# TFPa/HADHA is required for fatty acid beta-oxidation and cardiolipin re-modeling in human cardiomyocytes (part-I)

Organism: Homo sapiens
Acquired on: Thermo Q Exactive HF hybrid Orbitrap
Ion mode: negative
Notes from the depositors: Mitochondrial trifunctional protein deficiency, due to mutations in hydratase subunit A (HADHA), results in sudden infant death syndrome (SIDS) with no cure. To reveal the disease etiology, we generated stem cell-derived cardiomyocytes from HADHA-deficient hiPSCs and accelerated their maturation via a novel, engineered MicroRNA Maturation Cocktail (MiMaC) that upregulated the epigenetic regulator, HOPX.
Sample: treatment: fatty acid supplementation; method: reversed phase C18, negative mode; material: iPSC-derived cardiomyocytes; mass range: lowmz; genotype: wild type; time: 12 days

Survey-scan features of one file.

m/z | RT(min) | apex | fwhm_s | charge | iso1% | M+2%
335.2957 | 3.34 | 2.2e5 | 3 | 1 | 33 | -
320.9712 | 3.34 | 1.0e5 | 9 | - | - | -
211.2253 | 3.35 | 1.1e5 | 5 | - | - | -
208.3527 | 3.36 | 1.3e5 | 6 | - | - | -
215.8960 | 3.36 | 1.2e5 | 5 | - | - | -
389.2911 | 3.37 | 1.6e5 | 16 | - | - | -
393.2838 | 3.38 | 2.1e5 | 19 | - | - | -
211.2295 | 3.38 | 1.8e5 | 4 | - | - | -
212.9247 | 3.38 | 1.7e5 | 4 | - | - | -
139.0058 | 3.38 | 1.6e5 | 3 | - | - | -
431.1927 | 3.38 | 1.3e5 | 9 | - | - | -
118.0399 | 3.39 | 4.8e5 | 50 | - | - | -
116.0242 | 3.39 | 2.3e5 | 34 | - | - | -
131.0352 | 3.39 | 1.2e5 | 6 | - | - | -
212.1326 | 3.40 | 6.8e5 | 3 | - | - | -
297.2798 | 3.40 | 5.3e5 | 2 | 1 | 21 | -
119.9458 | 3.40 | 4.7e5 | 32 | - | - | -
143.9903 | 3.40 | 1.8e5 | 18 | - | - | -
171.0666 | 3.40 | 1.3e5 | 8 | - | - | -
791.4882 | 3.40 | 1.1e5 | 4 | 1 | 81 | -
405.3043 | 3.41 | 1.1e5 | 3 | - | - | -
146.0349 | 3.41 | 1.1e5 | 11 | - | - | -
212.0558 | 3.43 | 2.1e5 | 3 | - | - | -
127.0001 | 3.43 | 1.0e6 | 11 | 1 | 3 | -
767.4889 | 3.43 | 1.7e5 | 2 | 1 | 59 | -
447.3847 | 3.44 | 4.0e5 | 3 | 1 | 38 | -
461.3638 | 3.44 | 1.6e5 | 2 | - | - | -
136.8906 | 3.44 | 1.1e5 | 5 | - | - | -
463.3797 | 3.44 | 1.0e5 | 2 | - | - | -
680.4513 | 3.45 | 1.1e5 | 2 | - | - | -
694.4677 | 3.46 | 3.8e5 | 2 | 1 | 45 | -
477.3587 | 3.46 | 3.2e5 | 2 | 1 | 31 | -
111.0188 | 3.46 | 1.2e5 | 14 | - | - | -
420.3227 | 3.46 | 1.1e5 | 9 | - | - | -
115.0290 | 3.46 | 1.1e5 | 7 | - | - | -
431.3380 | 3.46 | 5.3e5 | 2 | 1 | 28 | -
282.2521 | 3.47 | 1.3e5 | 11 | - | - | -
767.4878 | 3.48 | 1.7e5 | 2 | - | - | -
339.2000 | 3.48 | 1.1e5 | 4 | - | - | -
401.3272 | 3.51 | 1.8e5 | 3 | - | - | -
